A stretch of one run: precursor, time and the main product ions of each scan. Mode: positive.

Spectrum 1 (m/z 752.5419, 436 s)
strong (>30%): 751.539 752.543
weak (<5%): 751.344

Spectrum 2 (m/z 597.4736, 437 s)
strong (>30%): 89.063 133.090 177.117
medium (5-30%): 85.104 99.120 117.095 127.152 134.094 221.145 271.275 315.295 362.243 381.104 553.447 595.395
weak (<5%): 87.048 318.214 415.268

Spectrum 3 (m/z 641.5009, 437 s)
strong (>30%): 89.063 133.090 177.117
medium (5-30%): 71.088 85.104 87.046 99.120 111.119 113.135 117.094 127.154 131.073 134.094 221.143 315.299 639.427
weak (<5%): 178.119 265.172

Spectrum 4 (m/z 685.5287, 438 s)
strong (>30%): 89.063 133.090 177.118
medium (5-30%): 85.103 87.047 111.120 113.135 117.094 127.152 134.093 175.101 221.145 265.170 683.456
weak (<5%): 99.119 183.216 355.295 362.243

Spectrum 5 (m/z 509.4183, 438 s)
strong (>30%): 89.062 133.089 177.117 507.341
medium (5-30%): 71.087 85.104 87.048 111.120 117.095 178.121 221.145 239.160 274.186 283.186 327.208 333.196 377.224 465.390

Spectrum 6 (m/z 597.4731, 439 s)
strong (>30%): 89.063 133.090 177.117
medium (5-30%): 71.090 85.104 99.118 113.136 117.093 221.145 415.264
weak (<5%): 111.121 127.151 134.092 178.120 283.181 315.297 371.242 595.399

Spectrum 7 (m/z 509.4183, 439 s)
strong (>30%): 89.062 133.090 177.118
medium (5-30%): 71.087 85.104 87.047 104.110 127.152 134.094 184.076 221.145 251.083 283.183 289.171 327.208 333.199 341.316 507.341

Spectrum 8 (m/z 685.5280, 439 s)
strong (>30%): 89.063 133.090 177.117
medium (5-30%): 71.089 85.104 87.047 99.120 113.135 117.095 127.153 134.093 183.216 221.143 227.245 271.272 355.293 682.428 685.531

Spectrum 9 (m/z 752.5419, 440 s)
strong (>30%): 751.539 752.542

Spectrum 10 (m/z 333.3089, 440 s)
strong (>30%): 105.035 149.064
medium (5-30%): 71.088 85.104 89.063 150.067 151.100 197.018 215.029
weak (<5%): 107.085

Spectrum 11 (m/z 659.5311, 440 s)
strong (>30%): 89.062 133.090 177.117
medium (5-30%): 85.104 113.136 117.094 127.151 131.074 178.121 183.215 221.145 271.270 315.298 459.292 641.501 642.506 659.533
weak (<5%): 265.171

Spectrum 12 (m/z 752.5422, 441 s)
strong (>30%): 751.539 752.542
weak (<5%): 751.326

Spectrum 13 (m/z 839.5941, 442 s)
strong (>30%): 839.594
weak (<5%): 89.062 133.089 177.117 835.642 836.646

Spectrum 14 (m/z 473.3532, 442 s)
strong (>30%): 473.358
medium (5-30%): 133.089
weak (<5%): 80.057 85.105 89.062 124.084 144.081 161.068 177.118 207.060 251.088 277.104 318.216 333.197 377.229 450.295 450.799 471.334

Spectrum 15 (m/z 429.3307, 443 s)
strong (>30%): 429.331
weak (<5%): 85.032 89.064 133.090 177.118 183.083 207.061 233.077 251.087 274.186 277.103 309.291 321.131 406.272 406.774 426.371 427.316 427.375

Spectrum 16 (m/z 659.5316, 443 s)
strong (>30%): 89.063 133.090 177.118
medium (5-30%): 71.089 85.104 87.047 113.136 117.095 127.152 134.093 183.215 221.145 271.272 315.299 459.294 641.503 642.505 659.533

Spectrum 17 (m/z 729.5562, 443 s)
strong (>30%): 89.063 133.090 177.118
medium (5-30%): 71.089 85.104 87.047 99.120 113.137 117.094 127.152 131.074 134.093 183.216 221.144 227.240 271.271 315.297
weak (<5%): 175.102

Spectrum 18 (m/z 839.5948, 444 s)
strong (>30%): 839.595
weak (<5%): 89.063 133.089 177.118 835.641 836.640

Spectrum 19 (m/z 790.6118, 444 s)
strong (>30%): 89.062 133.090 177.117 790.612
medium (5-30%): 85.104 117.094 127.153 131.074 134.093 175.102 183.217 221.144 227.243 265.172 271.270 315.299 773.584 774.588

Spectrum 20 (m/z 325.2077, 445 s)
strong (>30%): 325.208
medium (5-30%): 269.144
weak (<5%): 105.037 197.012 215.025 285.057 293.075

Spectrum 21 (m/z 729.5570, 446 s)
strong (>30%): 89.062 133.090 177.117
medium (5-30%): 85.103 117.094 127.152 134.093 141.169 175.101 183.216 221.144 271.273 315.302 547.351 663.487 680.451
weak (<5%): 178.122 726.491

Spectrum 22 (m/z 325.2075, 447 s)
strong (>30%): 325.207
medium (5-30%): 269.145
weak (<5%): 197.016 207.062 215.026 225.066 251.090 310.321

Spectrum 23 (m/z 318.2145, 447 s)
strong (>30%): 149.064 150.068 251.087 318.216
medium (5-30%): 89.027 105.037 106.039 161.071 163.031 183.083 189.050 205.097 207.060 227.109 233.077 277.104 296.199 296.704

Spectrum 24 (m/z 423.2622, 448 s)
strong (>30%): 152.999 162.984 180.995
medium (5-30%): 134.988 199.006
weak (<5%): 106.992 154.002 163.988 171.010 181.998 182.999 237.059 255.070 311.134

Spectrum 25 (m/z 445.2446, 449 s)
strong (>30%): 443.347
medium (5-30%): 179.073 259.041 315.105 333.116 389.181 445.245
weak (<5%): 177.034 277.052 287.111 316.109 343.174 371.169 390.183

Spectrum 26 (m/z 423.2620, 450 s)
strong (>30%): 152.999 162.984 180.995
medium (5-30%): 134.988 199.005
weak (<5%): 89.062 154.003 163.987 171.010 181.998 182.999 237.059 255.069 311.135

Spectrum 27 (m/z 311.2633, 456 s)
strong (>30%): 105.036 149.063
medium (5-30%): 311.260

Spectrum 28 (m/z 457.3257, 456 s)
strong (>30%): 457.326
medium (5-30%): 207.179 229.165 437.353
weak (<5%): 135.121 147.120 154.091 189.169 215.146 230.167 231.180 233.159 247.176 248.177 399.317 400.323 438.357 455.354

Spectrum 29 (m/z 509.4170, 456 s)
strong (>30%): 89.062 133.090 177.117
medium (5-30%): 71.088 85.104 87.048 105.036 134.093 149.063 161.139 178.120 183.216 239.153 327.209 337.213 338.218 465.393 507.365

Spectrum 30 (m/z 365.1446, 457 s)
strong (>30%): 365.145
medium (5-30%): 105.035 207.063 243.107 321.233 362.742
weak (<5%): 163.034

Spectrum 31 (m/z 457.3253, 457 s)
strong (>30%): 457.329
medium (5-30%): 207.179 399.320 455.355
weak (<5%): 95.089 135.121 149.065 154.090 189.168 215.150 225.085 229.163 233.158 247.171 281.197 335.177 437.352 438.347

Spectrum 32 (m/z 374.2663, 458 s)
strong (>30%): 149.016 337.213
medium (5-30%): 81.072 89.062 95.088 109.103 131.005 167.027 197.125 206.129 263.242 319.202 338.216 355.223
weak (<5%): 121.104 133.102 147.121 161.137

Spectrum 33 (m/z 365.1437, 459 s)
strong (>30%): 365.145
medium (5-30%): 163.032 207.061 321.240 362.744
weak (<5%): 195.142 251.085 340.249 362.243

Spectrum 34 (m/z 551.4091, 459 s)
strong (>30%): 206.129 337.212 374.267 374.768
medium (5-30%): 95.089 131.004 133.089 149.016 167.027 197.124 243.148 263.243 319.202 338.217 355.223 375.270 393.239 548.371

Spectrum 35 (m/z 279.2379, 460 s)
strong (>30%): 67.057 81.072 95.087 109.104
medium (5-30%): 79.056 91.055 93.073 96.091 105.073 107.088 121.104 123.120 131.088 133.104 135.119 137.135 145.103 149.138

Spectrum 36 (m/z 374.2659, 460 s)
strong (>30%): 149.015 337.212
medium (5-30%): 81.072 89.062 95.088 105.035 109.103 121.105 131.003 133.097 149.063 167.025 195.127 263.243 319.200 338.217 355.223
weak (<5%): 197.122

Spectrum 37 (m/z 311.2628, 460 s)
strong (>30%): 105.035 149.063
medium (5-30%): 311.262
weak (<5%): 95.089 107.087 309.212

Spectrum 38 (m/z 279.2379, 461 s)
strong (>30%): 81.072 95.087 109.104
medium (5-30%): 67.057 79.056 93.072 96.092 107.088 121.105 123.119 131.088 135.120 137.099 137.134 145.104 147.122 149.136 279.238

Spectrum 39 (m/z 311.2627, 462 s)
strong (>30%): 105.036 149.063
medium (5-30%): 107.090 311.261
weak (<5%): 95.088 111.083 119.088 121.103 139.114 149.135

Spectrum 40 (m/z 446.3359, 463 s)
strong (>30%): 443.344 444.347
medium (5-30%): 136.079 165.058 182.085
weak (<5%): 91.057 119.052 123.047 135.122 137.082 147.047 166.062

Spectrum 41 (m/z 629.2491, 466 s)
strong (>30%): 629.250
medium (5-30%): 89.063 133.089 261.116 287.094 317.184 335.197 337.112 409.135 410.140 507.212
weak (<5%): 189.021 262.120 336.202 338.117 508.208 627.412 627.451

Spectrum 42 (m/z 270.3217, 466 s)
strong (>30%): 270.321
medium (5-30%): 71.089 85.103 147.086 155.090

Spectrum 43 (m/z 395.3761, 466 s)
strong (>30%): 95.088 105.072 131.089 133.104 145.105 147.120 159.121 395.377
medium (5-30%): 81.072 107.088 109.103 119.089 123.120 157.105 161.136 173.137 199.153 213.169

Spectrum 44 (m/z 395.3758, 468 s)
strong (>30%): 133.104 145.104 147.121 159.120 395.377
medium (5-30%): 81.073 95.088 105.072 107.088 109.104 117.073 119.088 131.089 157.106 161.135 173.136 199.152 213.168

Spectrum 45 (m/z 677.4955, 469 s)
strong (>30%): 337.112 365.144 677.496
medium (5-30%): 338.118 366.147
weak (<5%): 133.090 243.103 339.117 367.149 631.399 675.418

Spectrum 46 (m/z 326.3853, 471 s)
strong (>30%): 326.386
medium (5-30%): 186.226
weak (<5%): 71.089 184.212 186.192 187.228

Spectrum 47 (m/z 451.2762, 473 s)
strong (>30%): 451.276
medium (5-30%): 395.214
weak (<5%): 89.062 109.105 133.090 133.104 147.121 149.063 161.138 177.115 229.166 239.155 383.339 396.217 449.285

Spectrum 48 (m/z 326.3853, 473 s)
strong (>30%): 326.385
medium (5-30%): 186.226
weak (<5%): 129.072 145.102 184.211 187.231 286.318

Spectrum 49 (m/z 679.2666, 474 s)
strong (>30%): 337.112 365.143 677.495
medium (5-30%): 338.115 366.146
weak (<5%): 339.120 365.060 367.148 395.375 677.250 677.338 677.421

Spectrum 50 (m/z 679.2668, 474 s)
strong (>30%): 337.112 365.143 677.496
medium (5-30%): 338.115 366.148
weak (<5%): 339.116 367.148 367.202

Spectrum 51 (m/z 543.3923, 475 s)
strong (>30%): 117.092 175.136 327.205 337.111 367.203 389.258 447.301 541.379
medium (5-30%): 133.088 163.115 217.120 313.210 368.206 488.338 505.346 543.394

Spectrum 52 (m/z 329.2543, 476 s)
strong (>30%): 93.071 95.087 119.087 131.088 133.104 147.119 149.063
medium (5-30%): 105.036 105.071 107.088 121.104 143.087 145.104 159.121 161.136 173.135 327.391 329.255

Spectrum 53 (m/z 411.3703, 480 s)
strong (>30%): 411.370
medium (5-30%): 81.074 95.089 109.105 133.105 145.106 252.192 355.198 393.355

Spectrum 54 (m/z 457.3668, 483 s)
strong (>30%): 421.353 455.360
medium (5-30%): 175.152 193.162 403.341 422.357 437.348 439.363 440.368
weak (<5%): 95.088 121.103 133.104 161.135 187.151 203.148 215.145 419.336 438.354

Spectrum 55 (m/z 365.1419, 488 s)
strong (>30%): 365.143
medium (5-30%): 105.035 243.103 309.288 319.199 337.210

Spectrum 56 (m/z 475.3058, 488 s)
strong (>30%): 251.052 307.115 363.178
medium (5-30%): 252.056 308.119 364.182 419.246 443.363
weak (<5%): 135.119 139.006 147.119 175.019 185.012 269.062 365.185 420.245 472.375 473.331

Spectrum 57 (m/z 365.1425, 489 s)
strong (>30%): 365.143
medium (5-30%): 243.105 337.211
weak (<5%): 95.087 105.038 163.080 244.107 309.286 319.192 355.220

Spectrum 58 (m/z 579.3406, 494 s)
strong (>30%): 180.993 235.004 263.001
medium (5-30%): 152.997 162.982 199.004 216.994 219.010 237.056 244.990 264.003 319.064 393.139 449.202
weak (<5%): 191.015 281.011 291.068 375.128

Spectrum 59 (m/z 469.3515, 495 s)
strong (>30%): 159.095 188.074 467.270
medium (5-30%): 132.082 144.083 146.061 170.061 189.078 205.101 466.544
weak (<5%): 93.074 107.091 118.068 121.103 365.205

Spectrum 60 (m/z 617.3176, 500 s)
strong (>30%): 315.103 477.998 540.016 617.318
medium (5-30%): 179.072 259.038 269.141 275.034 331.098 331.958 389.176 393.978 413.984 415.978 455.995 476.002 558.027 561.252

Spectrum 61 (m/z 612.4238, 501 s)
strong (>30%): 612.427
medium (5-30%): 609.351
weak (<5%): 117.094 175.137 179.071 180.993 195.070 199.004 233.178 259.038 269.141 283.268 315.101 317.176 389.180 389.260 447.305 610.349

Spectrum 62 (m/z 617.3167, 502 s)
strong (>30%): 315.102 477.996 540.014 558.027 617.316
medium (5-30%): 179.071 259.039 269.141 331.962 351.965 389.177 393.979 413.982 415.979 455.993 476.000 561.255 615.436

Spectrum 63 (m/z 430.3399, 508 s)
strong (>30%): 120.083 166.089
medium (5-30%): 121.088 167.092 427.348 428.342
weak (<5%): 103.056 107.051 107.088 109.103 135.118 149.062 159.121 283.267

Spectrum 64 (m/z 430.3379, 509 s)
strong (>30%): 120.082 427.345 428.351
medium (5-30%): 97.064 121.084 166.089 413.383
weak (<5%): 109.105 157.105 159.116 177.165 257.197 428.269

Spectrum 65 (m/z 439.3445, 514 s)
strong (>30%): 437.328 439.345
medium (5-30%): 135.120 173.136 215.183 311.276 423.326
weak (<5%): 133.099 145.100 147.122 157.102 159.120 177.165 199.147 312.280 341.310

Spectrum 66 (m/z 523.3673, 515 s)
strong (>30%): 521.352 523.367
medium (5-30%): 211.097 309.283 313.277
weak (<5%): 156.085 171.104 187.154 209.080 267.122 293.215 310.283 520.376

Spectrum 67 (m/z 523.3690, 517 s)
strong (>30%): 523.369
medium (5-30%): 521.356
weak (<5%): 109.103 147.122 227.138 245.145 309.282 313.279 339.295

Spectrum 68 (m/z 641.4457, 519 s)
strong (>30%): 641.447
weak (<5%): 115.078 117.093 149.063 175.135 183.104 313.201 325.201 337.106 389.254 447.298 505.343 563.391 621.426 638.451 638.508 639.401 639.463

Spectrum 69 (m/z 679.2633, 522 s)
strong (>30%): 337.109 365.142
medium (5-30%): 338.114 366.145 677.461
weak (<5%): 184.077 339.111 367.150 676.465 677.398

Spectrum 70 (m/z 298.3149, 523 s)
strong (>30%): 256.268 298.316
medium (5-30%): 257.272
weak (<5%): 70.067 71.089 84.081 98.096 116.109 238.256

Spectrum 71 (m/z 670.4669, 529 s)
strong (>30%): 670.467
weak (<5%): 117.093 175.132 186.127 233.179 255.165 313.204 331.217 389.258 407.210 447.299 505.342 563.383 621.428 667.448 667.516 668.470 668.532

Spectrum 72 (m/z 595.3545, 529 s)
strong (>30%): 595.354
medium (5-30%): 539.292 593.338
weak (<5%): 123.121 135.119 137.135 257.033 465.221 466.215 483.225 493.275 521.277 522.277 537.273 540.298 541.292 592.424 593.405

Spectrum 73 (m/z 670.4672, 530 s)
strong (>30%): 670.469
weak (<5%): 117.093 157.105 175.134 233.177 313.202 331.212 389.259 407.213 447.299 505.347 563.386 617.313 621.429 667.455 667.524 668.489 668.534

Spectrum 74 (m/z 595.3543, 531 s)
strong (>30%): 593.340 595.355
medium (5-30%): 481.215 537.276 539.293
weak (<5%): 109.105 151.115 195.104 337.106 391.214 407.146 463.202 465.221 482.212 493.284 538.280 540.292 592.437

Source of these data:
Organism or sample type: Homo sapiens
Instrument: maXis
Preparation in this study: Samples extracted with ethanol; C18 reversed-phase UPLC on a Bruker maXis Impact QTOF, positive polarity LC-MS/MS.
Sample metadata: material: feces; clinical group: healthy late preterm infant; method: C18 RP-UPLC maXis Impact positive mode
